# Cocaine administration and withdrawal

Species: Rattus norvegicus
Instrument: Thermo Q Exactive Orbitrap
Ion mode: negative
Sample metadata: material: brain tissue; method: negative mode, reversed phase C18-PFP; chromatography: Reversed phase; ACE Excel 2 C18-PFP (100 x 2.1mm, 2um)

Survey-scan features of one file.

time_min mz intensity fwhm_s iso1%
4.91 249.4 7.9e3 4 -
4.91 282.2 7.3e3 2 -
4.91 938.5 5.9e3 3 45
4.91 592.8 5.5e3 4 -
4.91 496.4 5.5e3 5 -
4.91 311.2 2.4e4 6 26
4.91 281.2 2.2e4 2 -
4.91 433.3 1.2e4 2 47
4.91 356.6 1.0e4 3 -
4.91 499.8 5.6e3 5 -
4.92 535.4 1.7e4 1 -
4.92 848.4 1.1e4 2 40
4.92 483.2 8.7e3 8 -
4.92 323.2 5.5e3 2 -
4.93 297.2 2.9e4 2 -
4.93 183.1 1.4e4 3 -
4.93 390.3 7.4e3 6 -
4.93 565.2 6.0e3 2 -
4.93 299.2 5.8e3 8 -
4.93 940.8 5.5e3 4 -
4.94 376.3 3.5e4 2 25
4.94 487.5 1.0e4 2 -
4.94 342.2 7.3e3 2 -
4.94 909.0 7.2e3 3 -
4.94 431.2 7.1e3 9 -
4.94 360.3 6.6e3 3 -
4.95 250.2 1.8e4 2 -
4.95 506.5 5.7e3 7 -
4.95 265.2 2.1e4 2 19
4.95 253.2 2.0e4 2 16
4.95 444.3 6.6e3 3 -
4.96 319.3 1.7e4 2 -
4.97 339.3 2.4e4 2 -
4.97 399.2 1.4e4 3 -
4.97 301.1 1.4e4 2 -
4.97 207.0 1.3e4 3 -
4.97 344.3 1.1e4 4 -
4.97 211.1 9.8e3 2 -
4.97 457.4 8.4e3 2 -
4.97 765.6 6.7e3 4 59
4.98 400.4 2.0e4 2 -
4.98 380.1 1.4e4 2 -
4.98 450.3 1.2e4 2 -
4.98 429.2 8.9e3 2 -
4.98 382.2 7.7e3 2 -
4.98 792.0 5.9e3 4 -
4.98 374.3 5.7e3 3 -
4.98 389.2 5.4e3 3 -
4.98 369.0 1.9e4 2 -
4.98 536.3 1.6e4 2 32
4.98 277.2 1.1e4 3 22
4.98 356.9 1.0e4 4 -
4.98 474.3 9.0e3 5 -
4.98 879.9 7.6e3 4 -
4.98 350.3 6.9e3 3 -
4.98 583.4 6.7e3 3 -
4.98 476.3 5.9e3 4 -
4.98 322.3 5.7e3 7 -
4.98 794.1 5.6e3 4 -
4.99 195.1 2.7e4 2 -
4.99 248.2 2.7e4 3 -
4.99 519.2 2.4e4 3 36
4.99 325.3 2.0e4 3 -
4.99 250.8 1.3e4 6 -
4.99 602.3 1.2e4 3 46
4.99 475.5 9.2e3 2 -
4.99 625.2 8.5e3 3 58
4.99 433.3 8.2e3 4 -
4.99 947.7 7.0e3 4 -
4.99 572.7 5.8e3 3 -
4.99 620.3 5.6e3 3 -
4.99 368.4 5.4e3 10 -
5.00 343.4 2.5e4 3 -
5.00 464.4 1.6e4 2 -
5.00 309.3 1.2e4 2 -
5.00 488.2 8.4e3 4 -
5.00 775.6 5.8e3 4 -
5.01 465.4 1.1e4 3 -
5.01 482.8 7.3e3 4 -
5.01 844.7 5.7e3 3 -
5.01 601.1 5.6e3 5 -
5.01 558.3 5.5e3 5 -
5.01 943.3 2.8e4 2 48
5.01 539.0 2.4e4 2 35
5.01 292.1 2.4e4 2 -
5.01 920.9 2.3e4 1 58
5.01 596.9 2.2e4 2 31
5.01 453.2 2.0e4 2 31
5.01 355.2 1.9e4 2 -
5.01 505.1 1.5e4 2 -
5.01 575.1 1.4e4 3 -
5.01 513.1 1.3e4 3 -
5.01 490.4 1.2e4 4 -
5.01 813.1 1.1e4 5 -
5.01 700.3 1.1e4 4 -
5.01 965.4 1.0e4 2 -
5.01 859.6 1.0e4 2 -
5.01 785.3 9.9e3 3 -
5.01 860.6 9.1e3 4 -
5.01 699.0 6.9e3 6 -
5.01 702.6 6.8e3 5 -
5.01 962.4 6.1e3 4 -
5.01 384.3 6.1e3 6 -
5.01 383.4 6.1e3 2 -
5.02 257.2 3.5e4 2 19
5.02 239.2 3.3e4 2 -
5.02 429.3 2.2e4 2 -
5.02 217.2 1.5e4 2 -
5.02 101.0 1.2e4 129 -
5.02 619.0 1.1e4 2 -
5.02 552.9 9.7e3 2 -
5.02 610.8 8.5e3 2 -
5.02 113.0 8.4e3 16 -
5.02 903.1 8.3e3 3 -
5.02 473.2 8.1e3 4 -
5.02 905.3 7.7e3 4 -
5.02 370.8 7.4e3 3 -
5.02 467.4 6.9e3 2 -
5.02 556.1 6.3e3 5 -
5.02 855.2 5.4e3 6 -
5.03 447.2 2.9e4 2 34
5.03 285.0 2.3e4 2 27
5.03 211.1 2.1e4 2 -
5.03 313.3 1.4e4 7 -
5.03 268.2 1.2e4 5 -
5.03 995.5 1.1e4 4 -
5.03 533.3 8.4e3 4 -
5.03 300.1 7.7e3 2 -
5.03 803.3 6.6e3 2 66
5.03 512.2 6.5e3 3 -
5.03 462.2 6.2e3 9 -
5.03 826.4 6.1e3 5 -
5.03 341.3 3.1e4 2 -
5.03 449.2 2.9e4 2 -
5.03 235.1 2.7e4 3 -
5.03 365.4 8.5e3 2 -
5.03 151.1 8.2e3 2 -
5.03 127.1 7.8e3 3 -
5.03 511.2 7.6e3 3 -
5.03 395.1 6.0e3 3 -
5.04 607.5 2.7e4 3 32
5.04 392.4 1.5e4 3 -
5.04 414.6 1.2e4 7 -
5.04 498.6 1.2e4 2 -
5.04 326.5 9.0e3 6 -
5.04 460.2 7.3e3 6 -
5.04 351.2 6.9e3 10 -
5.04 538.6 6.5e3 2 -
5.04 763.3 6.4e3 5 53
5.04 672.7 5.6e3 4 -
5.05 392.9 1.6e4 4 33
5.05 417.0 1.6e4 2 -
5.05 531.3 1.0e4 4 -
5.05 720.8 8.1e3 3 -
5.05 637.3 8.0e3 3 -
5.05 640.7 7.9e3 4 -
5.05 349.2 7.0e3 4 -
5.05 463.4 6.9e3 3 -
5.05 914.8 6.9e3 4 -
5.05 446.5 6.4e3 8 -
5.05 638.3 5.9e3 4 -
5.05 673.1 5.7e3 3 -
5.05 312.3 5.7e3 3 -
5.05 324.3 5.4e3 3 -
5.06 353.0 1.5e4 2 -
5.06 230.2 1.5e4 2 25
5.06 441.5 1.1e4 3 -
5.06 459.5 1.0e4 5 -
5.06 358.1 9.7e3 3 -
5.06 923.5 9.4e3 3 -
5.06 524.3 7.3e3 3 -
5.06 373.2 5.9e3 7 -
5.06 753.4 5.8e3 4 -
5.06 999.6 5.5e3 10 -
5.06 194.1 2.9e4 2 -
5.06 291.2 1.7e4 4 -
5.06 206.5 1.2e4 3 -
5.06 436.7 1.0e4 2 -
5.06 294.3 8.9e3 4 -
5.06 950.7 7.8e3 5 -
5.06 502.3 7.2e3 4 -
5.06 396.3 6.9e3 4 -
5.06 397.3 6.9e3 3 -
5.06 777.3 6.1e3 6 -
5.06 641.3 5.9e3 5 -
5.06 424.3 5.9e3 3 -
5.06 542.5 5.9e3 6 -
5.06 666.4 5.7e3 6 -
5.07 205.1 1.0e4 2 -
5.07 499.3 9.2e3 6 -
5.07 774.2 8.1e3 4 -
5.07 914.3 8.1e3 3 -
5.07 653.0 6.0e3 4 -
5.07 723.2 6.0e3 3 -
5.07 564.5 5.9e3 4 -
5.07 864.4 5.8e3 4 -
5.07 861.6 5.8e3 8 -
5.07 783.6 5.6e3 2 -
5.07 549.2 5.5e3 7 -
5.08 185.1 3.2e4 4 -
5.08 334.6 1.2e4 7 -
5.08 383.0 1.0e4 2 -
5.08 314.5 9.1e3 4 -
5.08 862.3 7.9e3 4 -
5.08 466.3 6.2e3 12 -
5.08 973.8 5.8e3 5 -
5.08 489.2 5.6e3 5 -
5.08 385.2 1.8e4 2 -
5.08 370.5 9.1e3 2 -
5.08 727.5 5.6e3 2 -
5.08 716.3 5.3e3 3 -
5.09 209.1 2.6e4 2 -
5.09 517.3 2.5e4 2 39
5.09 479.2 1.7e4 1 -
5.09 356.5 1.1e4 2 -
5.09 449.2 8.6e3 2 -
5.09 258.2 5.6e3 3 -
5.09 621.3 5.5e3 5 -
5.10 243.2 2.6e4 2 -
5.10 245.3 1.7e4 2 -
5.10 184.1 1.5e4 122 -
5.10 412.3 8.8e3 3 -
5.10 420.4 7.3e3 14 -
5.10 609.1 6.2e3 7 52
5.11 265.1 2.9e4 2 20
5.11 463.3 2.0e4 2 -
5.11 315.3 2.0e4 2 -
5.11 301.1 1.9e4 5 -
5.11 498.4 1.8e4 3 -
5.11 900.5 1.0e4 4 -
5.11 432.3 9.2e3 4 -
5.11 955.6 8.3e3 3 -
5.11 670.8 8.2e3 4 -
5.11 631.2 7.0e3 5 -
5.11 869.4 6.8e3 7 81
5.11 566.3 6.6e3 2 -
5.11 611.3 6.5e3 8 -
5.11 540.6 6.5e3 4 -
5.11 699.1 6.2e3 3 -
5.11 422.2 5.9e3 3 -
5.12 233.2 9.8e3 6 -
5.12 888.4 8.6e3 5 -
5.12 444.4 8.1e3 5 -
5.12 785.8 7.8e3 5 -
5.12 703.2 7.5e3 3 43
5.12 598.3 7.0e3 9 -
5.12 906.3 6.9e3 5 -
5.12 442.7 6.7e3 6 -
5.12 302.1 6.6e3 3 -
5.12 877.5 6.1e3 7 -
5.12 874.5 5.8e3 4 -
5.12 754.9 5.6e3 2 -
5.12 377.1 5.5e3 4 -
5.12 989.9 5.5e3 4 -
5.13 329.4 2.5e4 2 -
5.13 288.1 1.9e4 1 -
5.13 417.2 1.2e4 3 -
5.13 808.8 8.6e3 2 -
5.13 725.3 7.0e3 5 -
5.13 815.0 6.0e3 3 -
5.13 559.6 5.3e3 2 -
5.13 290.2 2.8e4 2 -
5.13 493.1 1.3e4 2 -
5.13 764.4 9.4e3 3 -
5.13 437.2 6.0e3 4 -
5.13 805.0 5.9e3 5 -
5.13 935.5 5.6e3 2 -
5.13 597.3 5.5e3 6 -
5.13 698.4 5.4e3 3 -
5.13 707.4 5.4e3 5 -
5.14 679.3 2.6e4 3 -
5.14 448.4 2.5e4 2 -
5.14 951.2 2.4e4 5 -
5.14 740.5 1.5e4 2 -
5.14 416.2 1.5e4 2 -
5.14 447.3 1.1e4 2 -
5.14 762.3 8.6e3 2 53
5.14 784.9 8.4e3 5 -
5.14 757.4 8.1e3 3 -
5.14 430.4 7.0e3 6 -
5.14 742.3 5.9e3 5 -
5.14 798.6 5.8e3 4 -
5.14 484.5 5.7e3 5 -
5.15 285.3 2.2e4 3 -
5.15 235.2 1.9e4 2 -
5.15 513.0 1.6e4 2 -
5.15 701.1 1.4e4 4 -
5.15 540.8 9.0e3 3 -
5.15 646.6 7.5e3 5 -
5.15 784.4 7.4e3 8 -
5.15 878.5 7.3e3 4 -
5.15 733.2 6.6e3 2 -
5.15 859.6 6.3e3 4 -
5.15 515.3 5.3e3 8 -
5.16 402.2 2.6e4 2 -
5.16 475.1 2.1e4 3 -
5.16 476.2 1.6e4 3 -
5.16 335.0 1.0e4 3 -
5.16 408.3 8.7e3 2 -
5.16 678.3 7.0e3 6 -
5.16 694.8 6.5e3 5 -
5.16 221.4 2.8e4 1 -
5.16 405.3 1.7e4 3 -
5.16 973.1 1.5e4 3 -
5.16 355.2 1.4e4 4 -
5.16 933.6 1.4e4 2 -
5.16 506.3 1.2e4 3 -
5.16 507.4 1.2e4 2 50
5.16 214.1 1.2e4 1 -
5.16 798.1 1.2e4 4 -
5.16 767.9 1.2e4 3 -
5.16 284.3 1.1e4 9 -
5.16 429.1 1.1e4 6 -
5.16 803.1 1.1e4 2 -
5.16 558.7 1.1e4 2 -
5.16 264.4 1.1e4 6 -
5.16 857.4 9.8e3 4 -
5.16 340.4 9.8e3 4 -
5.16 500.3 9.4e3 2 -
5.16 883.6 9.3e3 2 -
5.16 138.1 9.2e3 3 -
5.16 696.3 8.6e3 3 -
5.16 808.3 8.5e3 3 -
5.16 713.3 8.4e3 3 -
5.16 686.6 8.2e3 1 -
5.16 851.6 8.2e3 4 -
5.16 505.0 7.9e3 1 -
5.16 380.2 7.8e3 3 -
5.16 786.7 7.6e3 5 -
5.16 574.5 7.4e3 3 -
5.16 944.1 7.2e3 2 -
5.16 544.4 7.2e3 5 -
5.16 411.3 7.0e3 7 -
5.16 815.5 6.6e3 3 -
5.16 871.4 6.3e3 8 -
5.16 953.3 5.8e3 3 -
5.16 775.5 5.6e3 4 -
5.16 116.1 5.5e3 4 -
5.16 510.2 5.5e3 4 -
5.17 470.4 3.4e4 1 -
5.17 875.2 3.1e4 4 -
5.17 497.1 2.4e4 1 -
5.17 446.8 1.7e4 2 -
5.17 203.3 1.7e4 3 -
5.17 862.6 1.6e4 1 -
5.17 810.9 1.6e4 4 -
5.17 905.1 1.4e4 7 -
5.17 433.3 1.3e4 3 -
5.17 793.3 1.2e4 5 -
5.17 244.9 1.2e4 3 -
5.17 412.5 1.2e4 3 -
5.17 560.7 1.1e4 5 -
5.17 587.4 9.5e3 1 -
5.17 535.1 8.2e3 3 -
5.17 504.1 8.2e3 4 -
5.17 672.8 7.9e3 9 -
5.17 431.2 7.9e3 3 -
5.17 924.7 7.4e3 3 -
5.17 949.3 7.2e3 13 -
5.17 576.7 7.0e3 3 -
5.17 984.0 6.9e3 5 -
5.17 501.3 6.7e3 7 -
5.17 830.0 6.5e3 2 -
5.17 918.5 6.4e3 9 -
5.17 705.3 3.2e4 4 40
5.17 115.0 1.8e4 69 -
5.17 766.8 1.2e4 2 -
5.17 782.4 1.1e4 2 56
5.17 861.2 1.0e4 4 -
5.17 169.1 9.0e3 3 -
5.17 173.0 8.7e3 17 -
5.17 916.0 7.7e3 5 -
5.17 654.2 6.6e3 3 -
5.17 275.2 6.3e3 4 -
5.17 85.0 6.3e3 4 -
5.17 386.4 6.1e3 4 -
5.17 482.3 5.8e3 4 -
5.18 263.2 2.3e4 2 -
5.18 384.5 1.9e4 3 -
5.18 362.3 1.6e4 2 -
5.18 363.2 1.6e4 2 -
5.18 449.3 1.3e4 2 -
5.18 427.3 1.1e4 4 -
5.18 727.2 1.0e4 2 -
5.18 766.3 1.0e4 4 -
5.18 699.5 9.9e3 6 -
5.18 809.5 7.7e3 2 -
5.18 531.3 7.6e3 6 -
5.18 806.7 7.6e3 4 -
5.18 751.4 7.4e3 2 63
5.18 743.3 7.3e3 4 -
5.18 163.0 6.8e3 2 -
5.18 749.5 6.1e3 3 -
5.18 803.6 5.7e3 4 -
5.18 576.3 5.5e3 2 -
5.19 359.2 3.3e4 2 -
5.19 771.0 1.2e4 2 45
5.19 630.5 9.5e3 2 -
5.19 649.5 7.8e3 2 -
5.19 769.3 6.5e3 5 -
